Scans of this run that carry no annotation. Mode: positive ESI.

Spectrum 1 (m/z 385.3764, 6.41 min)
- > 50 %: 324.325
- 20–50 %: 325.328, 385.379
- 5–20 %: 326.328
- ≤ 5 %: 142.059, 173.073, 202.007, 218.124, 243.158, 373.720

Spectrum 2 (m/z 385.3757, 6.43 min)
- > 50 %: 324.325, 385.377
- 5–20 %: 325.330
- ≤ 5 %: 326.331

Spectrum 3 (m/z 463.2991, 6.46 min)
- > 50 %: 463.303
- 20–50 %: 215.087, 385.288
- 5–20 %: 133.104, 172.095, 175.152, 178.994, 200.963, 263.198, 275.116, 304.687, 305.097, 346.130, 353.182, 363.299, 377.204, 383.118, 386.293, 395.289, 414.182, 414.263, 461.283

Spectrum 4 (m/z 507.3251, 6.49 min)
- > 50 %: 429.320, 507.330
- 20–50 %: 133.085, 141.154, 171.057, 177.106, 253.043, 408.347, 430.317, 501.840, 505.800
- 5–20 %: 110.109, 154.014, 163.108, 217.099, 245.220, 261.128, 271.298, 315.163, 426.385, 446.883, 505.339

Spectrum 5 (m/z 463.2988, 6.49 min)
- > 50 %: 385.295
- 20–50 %: 133.089, 183.027, 186.992, 206.089, 246.100, 283.174, 316.667, 334.201, 337.160, 340.161, 363.307, 386.297, 395.175, 416.679, 424.274, 426.196, 442.172, 443.739, 445.410, 454.743, 461.258

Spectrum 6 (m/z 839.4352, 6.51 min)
- > 50 %: 839.442
- 20–50 %: 719.490
- 5–20 %: 107.054, 117.097, 244.148, 261.015, 288.169, 360.776, 361.203, 451.305, 455.223, 464.739, 478.247, 486.180, 644.387, 701.353, 720.498, 721.495, 739.512, 747.454, 831.875, 837.552

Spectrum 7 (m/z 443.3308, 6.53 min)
- > 50 %: 443.334
- 5–20 %: 100.123, 111.117, 147.106, 167.082, 189.128, 195.065, 213.226, 232.081, 265.062, 284.093, 289.162, 319.231, 342.140, 363.314, 377.228, 385.261, 402.768, 420.219, 425.332, 441.312, 441.339

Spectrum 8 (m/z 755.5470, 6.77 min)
- > 50 %: 157.122
- 20–50 %: 99.080, 215.162, 752.525
- 5–20 %: 101.096, 115.073, 117.091, 158.127, 175.133, 216.167, 233.176, 273.205, 274.204, 309.225, 349.258, 355.279, 407.301, 425.213, 445.232, 751.516, 753.522, 755.554

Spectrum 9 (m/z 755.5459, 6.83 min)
- > 50 %: 157.121, 215.163
- 20–50 %: 99.079, 158.125, 175.132, 755.541
- 5–20 %: 115.048, 115.072, 116.078, 117.089, 118.093, 133.085, 176.135, 177.150, 216.165, 233.173, 273.200, 349.254, 422.123, 465.343, 751.502, 752.519

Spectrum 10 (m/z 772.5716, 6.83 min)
- > 50 %: 772.578
- 20–50 %: 157.122, 233.177, 735.483
- 5–20 %: 95.085, 99.079, 117.091, 158.127, 215.164, 240.224, 265.146, 273.208, 405.117, 433.263, 487.269, 498.961, 561.326, 635.414, 647.448, 668.823, 735.394, 769.499

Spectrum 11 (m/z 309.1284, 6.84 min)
- > 50 %: 309.129
- 5–20 %: 81.069, 143.086, 171.012, 211.171, 237.869, 241.909, 281.127, 287.166, 300.903, 307.218
- ≤ 5 %: 248.204

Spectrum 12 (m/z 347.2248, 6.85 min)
- > 50 %: 347.226
- 20–50 %: 203.113
- 5–20 %: 145.065, 173.046, 174.090, 191.057, 204.118, 221.158, 231.084, 232.132, 249.102, 265.101, 289.130, 307.141, 318.199, 333.313
- ≤ 5 %: 95.025, 154.078, 185.061, 193.123, 194.106, 233.138

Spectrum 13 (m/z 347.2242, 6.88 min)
- > 50 %: 347.227
- 5–20 %: 174.091, 203.111, 207.010, 231.092, 249.097, 293.174, 307.139, 329.871
- ≤ 5 %: 151.099, 173.047, 186.073, 188.075, 201.113, 203.089, 204.109, 217.069, 246.131, 261.154, 287.119, 289.127, 318.221

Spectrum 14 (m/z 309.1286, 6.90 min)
- > 50 %: 309.131
- 5–20 %: 149.089, 153.093, 307.224, 307.264
- ≤ 5 %: 109.066, 214.136, 216.849, 258.859, 263.104, 269.284, 271.193, 275.159, 286.859, 293.147, 301.145

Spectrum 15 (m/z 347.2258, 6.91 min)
- > 50 %: 347.225
- 20–50 %: 203.112
- 5–20 %: 108.083, 143.086, 173.037, 174.090, 185.050, 194.112, 195.001, 199.133, 203.018, 232.132, 245.098, 266.163, 266.930, 275.142, 289.133, 307.142, 318.207, 326.869, 328.202, 329.172

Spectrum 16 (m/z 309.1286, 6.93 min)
- > 50 %: 309.131
- 5–20 %: 125.093, 149.132, 277.227, 307.219
- ≤ 5 %: 105.069, 151.092, 180.144, 182.036, 200.145, 219.871, 245.092, 268.298, 291.879, 294.167, 303.187, 305.929

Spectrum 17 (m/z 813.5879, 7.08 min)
- > 50 %: 157.122
- 20–50 %: 101.094, 115.076, 175.134, 215.165, 810.568
- 5–20 %: 99.079, 117.092, 133.089, 158.126, 159.139, 181.004, 216.169, 233.174, 273.206, 274.208, 291.221, 331.252, 349.252, 809.555, 811.550, 813.598

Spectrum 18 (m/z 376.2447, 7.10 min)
- > 50 %: 376.247
- 20–50 %: 347.174
- 5–20 %: 174.086, 191.058, 203.111, 231.089, 232.132, 249.103, 261.141, 287.118, 289.129, 290.174, 292.186, 307.144
- ≤ 5 %: 155.038, 194.106, 195.118, 205.106, 213.082, 229.118, 231.197, 319.199

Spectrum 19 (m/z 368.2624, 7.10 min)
- > 50 %: 115.112, 117.091, 175.137
- 20–50 %: 115.083, 173.123, 173.149, 211.887, 268.264
- 5–20 %: 81.034, 91.052, 101.094, 116.114, 159.135, 174.989, 175.081, 189.131, 233.169, 233.174, 235.180, 291.206, 307.248, 325.330

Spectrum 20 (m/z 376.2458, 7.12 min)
- > 50 %: 376.248
- 5–20 %: 173.047, 173.153, 203.111, 231.091, 232.132, 249.101, 290.176, 307.141, 329.157, 347.173, 367.200
- ≤ 5 %: 112.994, 125.053, 183.094, 204.115, 205.073, 250.103, 261.144, 289.134, 347.732, 348.154

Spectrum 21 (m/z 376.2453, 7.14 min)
- > 50 %: 376.249
- 5–20 %: 115.110, 121.105, 135.101, 149.133, 173.149, 174.092, 191.056, 203.111, 213.077, 232.137, 237.010, 289.129, 290.137, 290.171, 293.106, 307.144, 309.146, 321.148, 345.115, 347.173, 347.219

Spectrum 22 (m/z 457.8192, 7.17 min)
- > 50 %: 89.061, 133.085, 177.112, 197.228, 210.115, 232.138, 233.072, 330.247, 449.311, 449.809
- 20–50 %: 85.103, 90.064, 97.102, 166.089, 188.106, 287.127, 329.695, 352.363, 353.232, 377.217, 402.286, 450.302

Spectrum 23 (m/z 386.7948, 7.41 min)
- > 50 %: 117.089, 368.388, 369.391
- 20–50 %: 95.086, 115.079, 174.152, 233.175, 309.219, 338.384, 339.378
- 5–20 %: 83.088, 109.101, 115.113, 123.109, 153.170, 175.132, 233.108, 268.278, 296.295, 324.361, 350.319, 370.391

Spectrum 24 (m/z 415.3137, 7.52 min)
- > 50 %: 117.090, 175.132
- 20–50 %: 115.112, 173.151, 233.173
- 5–20 %: 101.096, 118.093, 135.099, 139.029, 176.134, 291.218
- ≤ 5 %: 115.074, 116.116, 160.973, 175.164, 231.158, 349.254, 407.240

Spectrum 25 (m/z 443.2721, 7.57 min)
- > 50 %: 249.063, 443.274
- 20–50 %: 115.111, 147.994, 191.023, 205.004, 211.022, 235.085, 247.046, 251.061, 304.115, 347.134, 361.332, 365.139, 407.176, 441.772
- 5–20 %: 141.092, 201.020, 214.020, 277.088, 289.090, 365.177

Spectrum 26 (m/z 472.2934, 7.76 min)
- > 50 %: 115.112, 191.019, 207.016, 209.034, 247.053, 249.065, 289.095, 307.102, 365.143, 423.192
- 20–50 %: 117.096, 161.008, 163.004, 173.153, 193.016, 211.024, 265.072, 291.084, 304.119, 305.090, 309.102, 349.125

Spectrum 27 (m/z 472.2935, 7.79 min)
- > 50 %: 472.297
- 20–50 %: 115.089, 115.110, 117.075, 187.014, 190.006, 191.015, 247.048, 249.057, 251.058, 291.151, 304.127, 305.087, 308.108, 363.120, 365.145, 423.189
- 5–20 %: 117.090, 159.134, 198.141, 211.022, 227.039

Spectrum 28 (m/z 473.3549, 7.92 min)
- > 50 %: 117.091
- 20–50 %: 115.112, 173.154, 175.133, 233.175
- 5–20 %: 99.080, 101.096, 115.076, 118.094, 291.216, 349.261
- ≤ 5 %: 116.118, 174.157, 176.135, 234.179

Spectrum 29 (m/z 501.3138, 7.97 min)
- > 50 %: 501.315
- 20–50 %: 115.111, 117.091, 150.970, 189.007, 247.049, 249.059, 250.049, 307.106, 319.174, 365.150
- 5–20 %: 99.082, 101.098, 160.969, 173.100, 173.149, 175.132, 191.008, 193.024, 233.181, 334.139, 365.082

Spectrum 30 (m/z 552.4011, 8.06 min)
- > 50 %: 117.091, 233.173, 550.627
- 20–50 %: 99.078, 115.074, 118.096, 157.125, 175.135, 291.216, 298.346, 407.293, 471.365, 533.438
- 5–20 %: 100.085, 167.134, 168.041, 173.121, 300.365, 483.342, 532.345, 537.466, 538.487

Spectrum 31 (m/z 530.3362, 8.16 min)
- > 50 %: 115.112, 530.343
- 20–50 %: 117.091, 173.153, 174.076, 175.134, 191.013, 207.008, 247.049, 249.060, 309.105, 413.180, 423.198
- 5–20 %: 174.159, 204.996, 232.064, 263.080, 265.057, 273.205, 275.084, 367.137, 481.231

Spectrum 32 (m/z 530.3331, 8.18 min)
- > 50 %: 115.112, 175.133, 209.033, 347.144
- 20–50 %: 115.077, 117.078, 157.122, 173.150, 176.140, 181.082, 188.986, 189.023, 191.025, 192.021, 249.071, 252.057, 265.037, 274.206, 307.036, 307.104, 364.140, 481.230

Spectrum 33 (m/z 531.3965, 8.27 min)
- > 50 %: 115.112, 117.091, 175.133
- 20–50 %: 173.154, 233.175
- 5–20 %: 101.096, 115.076, 116.115, 118.094, 291.218
- ≤ 5 %: 99.081, 133.088, 135.100, 231.197, 349.262

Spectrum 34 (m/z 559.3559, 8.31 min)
- > 50 %: 117.090, 173.155, 175.133, 247.049, 249.065, 251.060, 305.092, 309.091
- 20–50 %: 115.112, 175.102, 189.004, 191.016, 203.095, 209.046, 231.206, 249.210, 291.221, 307.108, 333.096, 363.131, 424.191, 483.366

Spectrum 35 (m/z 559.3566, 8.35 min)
- > 50 %: 559.359
- 20–50 %: 115.112, 173.153, 209.038, 233.044, 247.052, 251.061, 307.075, 307.104, 366.129
- 5–20 %: 115.078, 116.117, 117.092, 167.005, 189.006, 191.168, 231.133, 250.015, 291.093, 331.273, 367.151, 550.394

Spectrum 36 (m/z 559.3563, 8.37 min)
- > 50 %: 249.059, 559.360
- 20–50 %: 85.025, 115.109, 116.119, 173.153, 175.065, 175.134, 191.019, 209.034, 223.013, 231.193, 249.156, 305.094, 307.102, 481.231
- 5–20 %: 117.094, 203.100, 207.013, 233.173, 293.078, 365.149

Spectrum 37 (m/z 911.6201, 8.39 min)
- > 50 %: 909.650
- 20–50 %: 265.990, 397.279, 414.421
- 5–20 %: 251.048, 251.155, 414.758, 431.276, 466.302, 513.230, 537.231, 559.865, 560.346, 664.484, 737.522, 796.543, 833.604, 908.633, 909.186, 909.510, 909.579, 909.954

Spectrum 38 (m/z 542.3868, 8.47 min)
- > 50 %: 115.113, 117.090, 173.151, 175.130, 233.173, 291.215
- 20–50 %: 81.030, 99.079, 231.193, 349.258, 407.299
- 5–20 %: 80.883, 100.079, 176.152, 234.176, 243.178, 251.186, 272.203, 425.307, 429.285, 429.350, 485.274

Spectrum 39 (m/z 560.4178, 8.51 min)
- > 50 %: 115.112, 117.091, 173.153, 175.132
- 20–50 %: 233.174
- 5–20 %: 99.080, 101.096, 115.075, 118.093, 174.156, 176.134, 231.192, 234.177, 291.216
- ≤ 5 %: 135.100

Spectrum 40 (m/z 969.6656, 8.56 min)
- > 50 %: 967.679
- 5–20 %: 414.428, 429.358, 506.363, 624.914, 820.584, 822.764, 938.869, 960.822, 965.717
- ≤ 5 %: 323.148

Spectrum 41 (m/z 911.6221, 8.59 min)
- > 50 %: 909.636
- 5–20 %: 165.097, 215.151, 229.189, 307.211, 484.445, 534.486, 543.297, 563.384, 588.367, 610.413, 610.895, 612.013, 622.378, 633.862, 661.958, 748.185, 833.481, 833.636, 876.209, 908.937, 909.747

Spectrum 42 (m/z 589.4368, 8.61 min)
- > 50 %: 115.111, 117.090, 173.152, 175.132
- 20–50 %: 233.173
- 5–20 %: 99.080, 101.096, 115.075, 118.095, 159.137, 174.154, 231.195, 234.176, 291.215, 309.221, 407.299, 465.333, 483.352
- ≤ 5 %: 116.114, 349.254

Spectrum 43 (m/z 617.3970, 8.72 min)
- > 50 %: 115.110, 173.152, 175.135, 617.397
- 20–50 %: 115.076, 117.090, 175.168, 231.196, 233.175, 291.221, 306.090, 307.105, 365.142, 367.143, 368.270, 423.199, 537.269
- 5–20 %: 191.166, 263.043, 305.088, 463.242, 613.932

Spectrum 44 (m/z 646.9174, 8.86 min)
- > 50 %: 115.115, 116.118, 117.094, 173.156, 174.157, 175.132, 191.018, 305.092, 307.107, 311.101, 405.175, 554.274, 597.318
- 20–50 %: 175.071, 211.022, 231.198, 267.055, 290.236, 309.235, 365.176, 406.254, 407.299

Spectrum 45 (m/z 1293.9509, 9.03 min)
- > 50 %: 173.154
- 20–50 %: 115.111, 231.197
- 5–20 %: 117.092, 174.157, 175.134, 191.165, 232.198, 233.174, 249.208, 289.238, 307.247, 347.283, 365.290, 423.332, 1293.955
- ≤ 5 %: 291.216

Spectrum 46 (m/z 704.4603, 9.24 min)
- > 50 %: 79.063, 175.138, 231.200, 307.104, 365.154, 700.483
- 20–50 %: 115.110, 173.118, 173.152, 205.095, 231.176, 249.059, 289.093, 291.218, 307.241, 309.234, 348.283, 481.374, 655.356, 699.979, 700.378, 701.003

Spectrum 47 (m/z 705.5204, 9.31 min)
- > 50 %: 115.112, 117.091, 173.154, 175.133
- 20–50 %: 231.196, 233.175
- 5–20 %: 99.080, 101.096, 115.075, 116.115, 118.095, 159.140, 174.155, 176.135, 234.183, 289.235, 291.216, 309.226, 349.262, 407.306, 465.341, 581.428

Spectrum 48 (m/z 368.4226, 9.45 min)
- > 50 %: 368.425
- 20–50 %: 268.233, 357.312
- 5–20 %: 244.986, 310.134, 324.325

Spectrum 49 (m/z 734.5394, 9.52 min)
- > 50 %: 115.111, 117.090, 173.154, 175.133
- 20–50 %: 174.157, 233.175, 291.217
- 5–20 %: 101.097, 115.074, 116.115, 118.093, 135.099, 231.194, 234.177, 289.237, 290.241, 349.255, 407.300, 425.314, 465.345, 581.397, 657.493

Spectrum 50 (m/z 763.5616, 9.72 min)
- > 50 %: 115.111, 117.091, 173.153, 175.132, 233.173
- 20–50 %: 174.156, 231.196
- 5–20 %: 99.078, 101.097, 115.077, 118.092, 159.139, 191.162, 232.201, 233.146, 234.177, 291.216, 309.231, 349.258, 407.299, 408.301, 465.347

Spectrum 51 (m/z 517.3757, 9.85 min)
- > 50 %: 175.132
- 20–50 %: 99.082, 115.110, 117.089, 136.103, 173.155, 193.147, 233.180, 234.175, 313.193, 349.253, 370.259, 483.352, 515.337
- 5–20 %: 174.157, 231.218, 241.205, 291.220, 307.240, 309.223, 447.274, 503.304

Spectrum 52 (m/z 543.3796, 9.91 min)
- > 50 %: 99.082, 115.112, 117.090, 173.152, 175.131, 233.173
- 20–50 %: 100.083, 102.099, 115.081, 115.136, 176.133, 214.177, 231.196, 243.166, 244.161, 271.189, 291.217, 293.194, 365.268, 367.263, 429.284, 485.338

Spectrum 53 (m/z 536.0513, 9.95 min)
- > 50 %: 117.090, 175.131
- 20–50 %: 81.032, 115.076, 146.115, 173.154, 232.197, 233.174, 347.223, 487.315
- 5–20 %: 115.111, 143.029, 159.137, 231.199, 289.238, 291.222, 348.282, 389.247, 425.320, 436.419, 487.256, 487.351

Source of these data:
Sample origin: Homo sapiens
Mass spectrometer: maXis
Time: Week 4
Material: skin swab, armpit
Method: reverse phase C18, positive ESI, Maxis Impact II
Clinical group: healthy
Data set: Lululemon clothes study
